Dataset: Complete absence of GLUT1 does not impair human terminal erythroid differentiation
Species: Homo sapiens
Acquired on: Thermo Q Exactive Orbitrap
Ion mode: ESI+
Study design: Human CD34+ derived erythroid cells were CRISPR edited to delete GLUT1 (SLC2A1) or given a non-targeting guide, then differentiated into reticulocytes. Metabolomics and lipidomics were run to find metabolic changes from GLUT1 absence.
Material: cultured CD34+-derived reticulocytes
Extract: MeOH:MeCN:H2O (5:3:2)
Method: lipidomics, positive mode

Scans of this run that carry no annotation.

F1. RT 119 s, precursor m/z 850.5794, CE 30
#Mass	Relative intensity
62.075	8
114.994	7
130.057	8
184.073	100
202.077	8
561.238	8
735.581	9

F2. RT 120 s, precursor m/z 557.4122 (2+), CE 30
#Mass	Relative intensity
89.060	100
92.101	23
92.106	28
133.086	64
149.254	20
174.464	18
429.650	17
587.650	21
669.576	18
872.706	19

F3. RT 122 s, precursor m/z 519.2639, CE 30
#Mass	Relative intensity
59.061	7
75.942	1
181.142	1
433.158	2
459.220	1
519.264	100

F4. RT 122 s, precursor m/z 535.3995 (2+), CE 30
#Mass	Relative intensity
89.060	100
96.348	60
120.046	56
136.765	52
154.335	54
195.686	60
373.765	63
410.122	59
928.618	69

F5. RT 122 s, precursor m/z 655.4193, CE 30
#Mass	Relative intensity
51.965	4
56.946	5
59.061	5
92.103	7
157.125	7
203.107	10
259.169	100
428.697	6

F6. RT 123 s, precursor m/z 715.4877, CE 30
#Mass	Relative intensity
59.061	100

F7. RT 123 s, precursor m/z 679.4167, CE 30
#Mass	Relative intensity
59.061	1
92.104	3
124.121	1
129.865	1
184.073	2
401.230	1
448.348	1
519.434	1
679.418	100

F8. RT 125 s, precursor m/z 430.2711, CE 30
#Mass	Relative intensity
59.061	23
133.005	20
133.989	15
151.015	11
157.004	11
173.033	12
174.031	41
175.015	25
192.041	100
372.218	23

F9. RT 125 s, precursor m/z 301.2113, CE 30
#Mass	Relative intensity
66.963	11
92.100	14
92.105	23
301.211	100

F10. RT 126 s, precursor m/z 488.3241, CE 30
#Mass	Relative intensity
59.061	18
133.005	8
151.015	10
174.031	24
175.015	6
192.041	100
335.661	5
372.220	21
390.229	5
430.270	19

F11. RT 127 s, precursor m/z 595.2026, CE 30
#Mass	Relative intensity
59.061	100
92.100	5
92.105	9
131.076	5
184.073	6
226.885	5
236.192	5
537.983	6
549.581	5
579.439	5

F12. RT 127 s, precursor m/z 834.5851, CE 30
#Mass	Relative intensity
86.097	10
92.105	14
93.860	4
184.073	100
205.791	5
265.100	5
284.766	4
503.206	4
509.374	4
642.960	4

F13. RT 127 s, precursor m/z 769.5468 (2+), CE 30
#Mass	Relative intensity
133.086	100
249.938	44
276.884	45
350.972	48
369.450	51
406.013	43
527.129	45
1203.303	49
1266.475	44
1428.819	50

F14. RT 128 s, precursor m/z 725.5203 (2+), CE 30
#Mass	Relative intensity
133.086	100
164.667	23
177.112	41
221.136	26
250.581	23
295.695	24
786.139	26
1382.878	28

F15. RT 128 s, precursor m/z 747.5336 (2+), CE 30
#Mass	Relative intensity
133.086	90
184.073	100
321.033	46
648.982	42
973.697	43

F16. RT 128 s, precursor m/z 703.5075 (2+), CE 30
#Mass	Relative intensity
102.068	21
107.536	12
133.086	100
167.051	12
167.445	12
177.113	30
184.073	67
325.065	12
564.129	12
674.946	16

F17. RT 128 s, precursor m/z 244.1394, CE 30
#Mass	Relative intensity
101.009	23
119.019	96
124.024	8
137.029	29
142.035	63
143.055	6
160.045	17
161.066	100
179.076	47
184.081	5

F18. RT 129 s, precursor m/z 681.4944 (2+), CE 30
#Mass	Relative intensity
102.068	26
133.086	100
177.112	39
199.126	14
213.494	13
485.036	13
753.612	12
772.415	12
941.333	13
965.370	13

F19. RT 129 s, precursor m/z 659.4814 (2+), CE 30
#Mass	Relative intensity
92.099	10
92.105	28
117.091	11
133.086	100
140.597	10
154.182	10
177.112	34
221.137	10
294.481	10
706.957	11

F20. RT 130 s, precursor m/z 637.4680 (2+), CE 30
#Mass	Relative intensity
89.060	100
100.856	8
117.091	7
124.081	8
125.189	7
133.086	86
177.112	31
184.074	8
296.309	8
676.867	8

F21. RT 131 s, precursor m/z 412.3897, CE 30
#Mass	Relative intensity
56.438	6
59.061	100
71.759	7
92.103	19
96.293	7
108.455	7
118.899	7
120.170	8
180.321	8

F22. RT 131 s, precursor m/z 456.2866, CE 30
#Mass	Relative intensity
59.061	51
68.974	20
92.100	23
92.105	45
151.015	29
174.031	68
192.042	100
398.232	56

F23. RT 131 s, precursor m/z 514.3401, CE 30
#Mass	Relative intensity
59.061	47
92.104	45
109.080	31
118.940	28
174.032	56
192.042	100
398.234	77

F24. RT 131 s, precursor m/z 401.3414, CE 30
#Mass	Relative intensity
59.061	81
92.102	100
98.969	33
189.910	34
340.815	39
383.332	44
401.340	88

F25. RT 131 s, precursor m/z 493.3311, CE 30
#Mass	Relative intensity
59.061	100
142.007	23
251.071	35
269.081	41
307.131	36

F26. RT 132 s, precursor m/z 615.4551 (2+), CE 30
#Mass	Relative intensity
85.101	12
87.045	13
89.060	100
92.103	24
101.241	9
102.068	11
133.086	81
177.112	30
221.136	9
1069.166	9

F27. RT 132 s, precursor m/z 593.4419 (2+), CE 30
#Mass	Relative intensity
85.102	15
87.045	15
89.060	100
92.102	23
102.068	11
117.091	10
133.086	66
177.112	24
190.120	7
363.173	11

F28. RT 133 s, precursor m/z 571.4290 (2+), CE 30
#Mass	Relative intensity
80.055	7
85.102	11
87.045	10
89.060	100
92.102	41
102.068	9
117.091	10
133.086	63
177.111	31
404.118	8

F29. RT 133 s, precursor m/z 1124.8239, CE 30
#Mass	Relative intensity
79.981	42
89.060	100
92.103	93
133.086	51
170.011	48
342.665	48
408.445	48
666.162	54
754.843	48

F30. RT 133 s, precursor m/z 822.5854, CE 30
#Mass	Relative intensity
92.100	17
92.106	19
127.098	9
180.865	8
184.073	100
270.307	9
281.824	9
386.119	9
488.823	8

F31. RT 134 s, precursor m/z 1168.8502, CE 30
#Mass	Relative intensity
239.729	88
250.206	88
488.084	93
718.801	96
1047.166	100

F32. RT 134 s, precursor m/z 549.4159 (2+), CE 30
#Mass	Relative intensity
80.055	20
85.102	23
87.044	17
89.060	100
92.102	49
102.068	23
133.086	65
177.111	26
193.343	13
643.504	14

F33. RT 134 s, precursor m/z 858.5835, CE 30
#Mass	Relative intensity
86.097	8
92.104	13
120.031	7
121.961	7
184.074	100
226.893	8
431.969	8
593.872	9
675.520	35
799.506	13

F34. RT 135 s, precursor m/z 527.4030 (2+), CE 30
#Mass	Relative intensity
85.102	14
87.045	15
89.060	100
92.105	43
102.068	19
133.086	51
155.100	11
177.112	26
582.898	12
912.535	12

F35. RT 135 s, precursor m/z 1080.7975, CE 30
#Mass	Relative intensity
89.060	45
92.105	100
151.806	42
207.007	44
555.470	54
595.489	44
629.266	40
1041.765	45

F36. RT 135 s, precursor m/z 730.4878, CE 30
#Mass	Relative intensity
52.986	19
74.004	18
92.102	100
136.163	21
184.073	60
272.719	26
379.213	23
470.783	30

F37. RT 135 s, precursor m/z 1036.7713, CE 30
#Mass	Relative intensity
88.061	29
89.060	100
92.102	59
133.086	42
170.012	34
338.749	36
556.579	32
713.238	34
747.001	34
882.949	31

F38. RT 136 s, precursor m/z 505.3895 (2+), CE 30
#Mass	Relative intensity
80.055	29
85.102	25
89.061	90
92.104	100
124.388	21
133.086	86
177.112	45
408.808	23
464.823	22
918.334	22

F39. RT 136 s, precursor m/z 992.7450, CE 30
#Mass	Relative intensity
89.060	100
92.103	82
240.297	33
282.706	34
534.704	35

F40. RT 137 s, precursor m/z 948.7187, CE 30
#Mass	Relative intensity
69.004	32
89.060	100
92.101	70
92.106	43
133.086	71
156.186	39
712.741	51
723.174	44
747.900	47

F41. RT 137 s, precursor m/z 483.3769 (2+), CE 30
#Mass	Relative intensity
89.060	100
92.105	29
133.087	32
150.458	31
203.611	36
218.410	35
247.499	28
780.192	32
813.882	31
914.091	39

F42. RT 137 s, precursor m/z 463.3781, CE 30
#Mass	Relative intensity
59.061	100
92.101	77
92.106	92
177.090	49

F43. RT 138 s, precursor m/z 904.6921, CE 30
#Mass	Relative intensity
80.035	35
89.060	83
92.103	37
184.073	100

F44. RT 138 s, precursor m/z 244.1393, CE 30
#Mass	Relative intensity
92.101	9
101.009	26
119.019	94
124.025	7
137.029	26
142.035	66
160.046	15
161.066	100
179.076	53
184.082	8

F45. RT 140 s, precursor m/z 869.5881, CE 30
#Mass	Relative intensity
92.105	100
111.972	25
193.813	26
206.189	28
210.080	28
448.072	27
530.524	28
545.842	27
650.698	26
742.554	28

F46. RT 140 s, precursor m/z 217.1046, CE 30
#Mass	Relative intensity
52.962	5
98.976	7
114.092	9
133.988	8
152.152	7
155.070	7
175.999	13
196.134	7
217.104	100

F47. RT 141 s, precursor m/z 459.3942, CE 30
#Mass	Relative intensity
59.061	100
76.986	4
86.964	4
92.104	7
175.029	6
324.088	4

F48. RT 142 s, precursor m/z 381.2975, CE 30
#Mass	Relative intensity
59.061	32
92.100	30
92.105	41
265.273	48
381.297	100

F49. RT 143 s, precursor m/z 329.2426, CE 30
#Mass	Relative intensity
59.061	36
88.948	30
92.100	41
92.105	58
329.243	100

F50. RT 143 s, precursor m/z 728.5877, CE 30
#Mass	Relative intensity
59.061	37
89.060	100
133.086	60
173.189	30
184.073	100
413.430	34
550.810	31

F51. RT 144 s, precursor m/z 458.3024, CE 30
#Mass	Relative intensity
59.061	35
92.101	16
133.005	14
133.989	15
151.016	15
157.004	13
174.031	56
175.015	21
192.042	100
400.247	21

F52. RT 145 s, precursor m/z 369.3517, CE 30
#Mass	Relative intensity
70.096	22
81.071	26
83.086	41
92.103	41
95.086	44
135.116	28
147.117	52
161.132	47
322.085	24
369.350	100

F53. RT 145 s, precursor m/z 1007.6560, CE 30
#Mass	Relative intensity
215.178	82
289.203	100
326.965	93
775.295	95

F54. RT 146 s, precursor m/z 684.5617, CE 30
#Mass	Relative intensity
58.772	89
62.420	84
64.402	79
89.060	95
217.624	86
283.772	100

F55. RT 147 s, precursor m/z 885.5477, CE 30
#Mass	Relative intensity
87.884	26
92.102	100
184.074	37
238.971	31
315.260	27
341.305	65
604.903	27

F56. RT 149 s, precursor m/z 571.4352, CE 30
#Mass	Relative intensity
50.031	6
59.061	15
92.104	9
295.893	8
383.330	100
523.145	8

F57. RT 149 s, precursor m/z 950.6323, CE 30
#Mass	Relative intensity
134.890	3
136.823	3
203.107	9
221.116	3
259.169	100
259.197	5
382.683	3
565.154	3
638.011	3
848.694	3

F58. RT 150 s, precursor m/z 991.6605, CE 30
#Mass	Relative intensity
92.100	100
134.170	37
138.133	38
197.806	39
623.374	44
724.190	40

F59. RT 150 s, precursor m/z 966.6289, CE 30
#Mass	Relative intensity
92.105	100
99.966	24
110.133	30
209.117	37
237.111	82
298.132	27
758.246	28
774.962	35

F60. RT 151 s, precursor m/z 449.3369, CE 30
#Mass	Relative intensity
59.061	100
92.104	1
305.351	1
372.872	1

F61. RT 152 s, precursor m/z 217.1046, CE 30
#Mass	Relative intensity
133.987	5
152.940	6
217.105	100

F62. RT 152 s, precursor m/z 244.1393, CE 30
#Mass	Relative intensity
101.009	28
101.950	9
119.019	100
137.029	32
142.035	61
143.056	7
145.886	7
160.045	14
161.066	85
179.076	36

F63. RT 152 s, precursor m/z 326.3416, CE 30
#Mass	Relative intensity
53.936	17
92.103	100
93.959	22
205.116	22
232.278	23
256.878	27
326.341	71

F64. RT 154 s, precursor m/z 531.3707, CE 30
#Mass	Relative intensity
52.279	4
53.493	5
59.061	100
60.106	4
61.512	5
72.161	5
84.397	5
147.955	5
173.553	5
375.886	5

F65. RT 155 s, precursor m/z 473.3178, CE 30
#Mass	Relative intensity
59.061	100
104.043	16
137.022	17
282.797	19
282.825	17
296.137	16
305.131	43
361.193	87
413.266	38
417.255	23

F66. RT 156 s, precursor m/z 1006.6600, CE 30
#Mass	Relative intensity
163.111	66
219.174	86
321.134	62
377.193	72
415.173	100
469.187	76
471.238	58
487.194	83
527.301	38
791.469	42

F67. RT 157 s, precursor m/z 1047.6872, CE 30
#Mass	Relative intensity
92.102	100
185.007	29
301.714	28
507.812	39
673.657	34
756.656	35
775.194	39
814.342	37

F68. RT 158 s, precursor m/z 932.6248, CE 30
#Mass	Relative intensity
68.961	6
75.889	5
92.100	13
92.106	14
259.169	100
774.987	7

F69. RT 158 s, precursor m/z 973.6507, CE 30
#Mass	Relative intensity
91.044	27
92.105	100
335.174	30
652.294	32
702.597	29

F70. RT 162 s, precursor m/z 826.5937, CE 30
#Mass	Relative intensity
92.101	10
92.106	5
98.025	5
120.144	5
184.073	100
639.931	6
714.769	6
719.130	5
743.090	5
785.201	6

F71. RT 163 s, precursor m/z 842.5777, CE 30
#Mass	Relative intensity
59.061	100
92.102	10
184.073	10
213.039	3
353.656	4
382.446	3
501.712	4
512.947	3
723.808	4
742.528	3

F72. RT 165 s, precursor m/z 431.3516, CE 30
#Mass	Relative intensity
59.061	100
92.101	52
135.080	27
137.866	14
151.075	17
165.091	30
167.070	50
232.178	17
405.328	18

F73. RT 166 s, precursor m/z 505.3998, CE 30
#Mass	Relative intensity
59.061	100
92.103	15
133.893	4
222.094	4
226.744	4
412.005	4
500.520	5

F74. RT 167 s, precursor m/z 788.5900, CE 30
#Mass	Relative intensity
57.071	3
69.070	2
81.071	5
83.086	2
86.097	5
92.104	4
95.086	3
184.073	100
603.534	11
730.534	2

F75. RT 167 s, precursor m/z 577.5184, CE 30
#Mass	Relative intensity
59.061	100
67.055	31
77.039	30
92.101	73
95.086	68
129.115	32
221.172	42
306.890	31
373.413	34
577.516	84

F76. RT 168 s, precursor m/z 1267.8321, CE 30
#Mass	Relative intensity
92.101	100
140.913	15
460.527	21
606.983	17
676.299	21

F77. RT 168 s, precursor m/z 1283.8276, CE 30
#Mass	Relative intensity
92.102	100
493.874	23
704.812	27
776.467	30
1100.522	25

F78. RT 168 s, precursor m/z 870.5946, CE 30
#Mass	Relative intensity
92.104	94
184.073	100
247.931	32
409.188	28
479.761	34

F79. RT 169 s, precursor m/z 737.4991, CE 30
#Mass	Relative intensity
55.896	6
59.061	100
92.101	32
554.182	9
557.774	8
579.282	9
601.236	9
625.373	8
678.780	9
734.160	8

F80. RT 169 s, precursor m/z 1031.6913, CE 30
#Mass	Relative intensity
88.078	32
92.106	100
144.174	32
365.395	41
462.751	37
602.178	37
825.331	48

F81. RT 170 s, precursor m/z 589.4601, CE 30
#Mass	Relative intensity
59.061	100
68.913	3
177.154	3
198.024	4
208.983	4
209.059	4
410.368	4

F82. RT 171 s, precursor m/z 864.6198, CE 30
#Mass	Relative intensity
67.055	2
81.070	3
86.097	5
91.055	2
92.101	2
95.086	3
125.000	2
184.073	100
393.335	3
679.563	5

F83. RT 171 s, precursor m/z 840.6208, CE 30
#Mass	Relative intensity
60.082	1
86.097	5
92.103	2
95.086	1
125.000	2
184.073	100
185.077	1
655.561	3
782.566	2

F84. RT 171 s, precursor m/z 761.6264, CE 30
#Mass	Relative intensity
60.082	2
86.097	5
92.101	2
125.000	1
184.073	100

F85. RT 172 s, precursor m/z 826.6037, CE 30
#Mass	Relative intensity
59.061	4
86.097	6
92.102	33
184.073	100
489.973	4
718.778	5

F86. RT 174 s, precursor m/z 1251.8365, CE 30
#Mass	Relative intensity
89.974	18
92.103	100
96.614	18
124.964	22
131.583	22
137.680	19
165.246	23
180.550	22
189.495	22

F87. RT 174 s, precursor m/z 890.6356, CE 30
#Mass	Relative intensity
79.055	2
81.071	3
86.097	5
92.101	5
92.107	3
93.070	3
95.086	2
125.000	3
184.073	100
705.578	6

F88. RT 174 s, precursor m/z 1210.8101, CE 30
#Mass	Relative intensity
92.105	3
188.083	3
203.107	11
217.159	2
219.174	6
221.116	2
259.169	100
415.177	3
527.293	3
563.225	3

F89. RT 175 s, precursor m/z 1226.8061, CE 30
#Mass	Relative intensity
92.103	54
116.901	22
219.174	64
237.112	100
237.800	25
250.728	24
264.893	29
293.174	56
464.700	26
469.884	26

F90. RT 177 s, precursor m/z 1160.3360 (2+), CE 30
#Mass	Relative intensity
182.872	62
204.921	54
296.137	61
297.627	71
324.948	57
350.422	70
572.697	69
650.723	91
969.878	79
2185.766	100

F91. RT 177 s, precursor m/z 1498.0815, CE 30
#Mass	Relative intensity
125.000	5
184.073	100
319.183	2
758.567	4

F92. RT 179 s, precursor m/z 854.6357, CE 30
#Mass	Relative intensity
63.088	1
63.896	2
86.097	4
92.102	5
122.878	2
184.073	100
520.082	2
524.341	2
652.891	2
796.583	2

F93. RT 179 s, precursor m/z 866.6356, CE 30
#Mass	Relative intensity
86.097	9
92.100	2
92.105	4
112.095	2
125.000	3
184.073	100
194.179	2
313.135	2
411.798	2
617.604	2

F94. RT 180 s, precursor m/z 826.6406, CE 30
#Mass	Relative intensity
86.097	6
92.104	2
104.107	1
125.000	2
184.073	100
768.587	2

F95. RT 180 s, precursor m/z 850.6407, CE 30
#Mass	Relative intensity
60.082	1
71.916	1
83.014	1
86.097	6
92.103	6
125.000	2
170.137	1
184.073	100
305.333	1
775.015	2

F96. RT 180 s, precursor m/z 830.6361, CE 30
#Mass	Relative intensity
57.702	6
62.217	7
79.515	6
86.097	18
92.103	15
100.693	6
102.248	8
184.073	100
198.399	7

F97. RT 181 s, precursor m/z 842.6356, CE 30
#Mass	Relative intensity
86.097	6
92.105	9
125.001	3
184.073	100
271.330	3
408.825	2
504.345	3
657.583	2
698.186	2
792.442	2

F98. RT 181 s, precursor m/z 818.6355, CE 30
#Mass	Relative intensity
86.097	5
125.000	2
184.073	100
760.582	3

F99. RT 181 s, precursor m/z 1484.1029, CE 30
#Mass	Relative intensity
118.935	2
125.000	4
184.073	100
185.077	5
197.185	2
239.111	2

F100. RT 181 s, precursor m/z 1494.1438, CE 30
#Mass	Relative intensity
153.759	10
184.073	100

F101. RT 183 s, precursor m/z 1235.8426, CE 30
#Mass	Relative intensity
142.163	80
267.788	97
282.869	86
441.770	99
490.252	100
640.010	99

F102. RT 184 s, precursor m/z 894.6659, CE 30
#Mass	Relative intensity
86.097	6
182.142	4
184.073	100
278.983	4
281.317	3
381.821	4
675.732	4
726.712	4

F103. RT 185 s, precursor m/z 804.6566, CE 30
#Mass	Relative intensity
86.097	4
92.103	2
125.000	1
184.073	100
746.599	2

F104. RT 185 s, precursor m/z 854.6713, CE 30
#Mass	Relative intensity
60.082	1
86.097	4
92.103	4
104.107	2
125.000	1
184.073	100
185.076	1
549.707	2
775.212	2
796.620	2

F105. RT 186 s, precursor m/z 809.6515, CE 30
#Mass	Relative intensity
59.061	1
60.082	1
86.097	9
92.105	1
104.107	1
125.000	3
184.073	100
185.077	1

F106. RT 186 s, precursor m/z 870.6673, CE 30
#Mass	Relative intensity
86.097	7
92.104	8
143.823	2
152.000	2
184.073	100
713.836	2

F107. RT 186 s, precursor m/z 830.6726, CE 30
#Mass	Relative intensity
86.097	5
92.101	3
125.000	2
143.816	1
184.073	100
495.983	1
590.381	1
652.302	1
672.182	1
772.625	2

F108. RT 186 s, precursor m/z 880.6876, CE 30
#Mass	Relative intensity
86.097	6
92.101	3
184.073	100
246.230	2
347.859	2
385.956	2
460.493	1
725.725	2

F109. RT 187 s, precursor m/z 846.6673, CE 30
#Mass	Relative intensity
86.097	5
92.106	1
104.108	1
125.000	2
184.073	100
705.582	1
788.615	2

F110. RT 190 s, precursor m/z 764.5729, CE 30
#Mass	Relative intensity
60.082	5
92.100	1
102.128	100

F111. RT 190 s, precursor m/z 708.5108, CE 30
#Mass	Relative intensity
54.010	16
92.103	28
439.203	34
495.271	100
551.324	68
588.502	20
607.390	54
609.458	18

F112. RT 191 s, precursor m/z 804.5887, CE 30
#Mass	Relative intensity
67.055	35
92.102	100
184.073	35
437.292	34

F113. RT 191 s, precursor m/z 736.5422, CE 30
#Mass	Relative intensity
74.097	100
91.045	25
243.156	26
469.133	24
488.400	29
583.586	28
597.579	31
646.495	28

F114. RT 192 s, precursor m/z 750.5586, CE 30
#Mass	Relative intensity
65.930	1
88.113	100
92.106	5
361.272	2
456.001	2

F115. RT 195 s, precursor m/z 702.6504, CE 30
#Mass	Relative intensity
59.061	100
63.997	15
142.864	18
183.859	15

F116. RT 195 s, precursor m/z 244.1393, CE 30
#Mass	Relative intensity
92.104	9
101.009	23
101.950	13
119.019	100
137.029	23
142.035	59
160.045	11
161.066	70
179.076	41
179.958	7

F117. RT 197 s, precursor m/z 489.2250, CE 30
#Mass	Relative intensity
59.061	42
72.066	27
81.940	24
99.994	30
169.913	29
174.914	29
417.452	29
448.282	35
489.221	100

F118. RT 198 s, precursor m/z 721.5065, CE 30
#Mass	Relative intensity
59.061	100
92.102	13
399.331	12
436.718	10
440.382	9
490.056	8
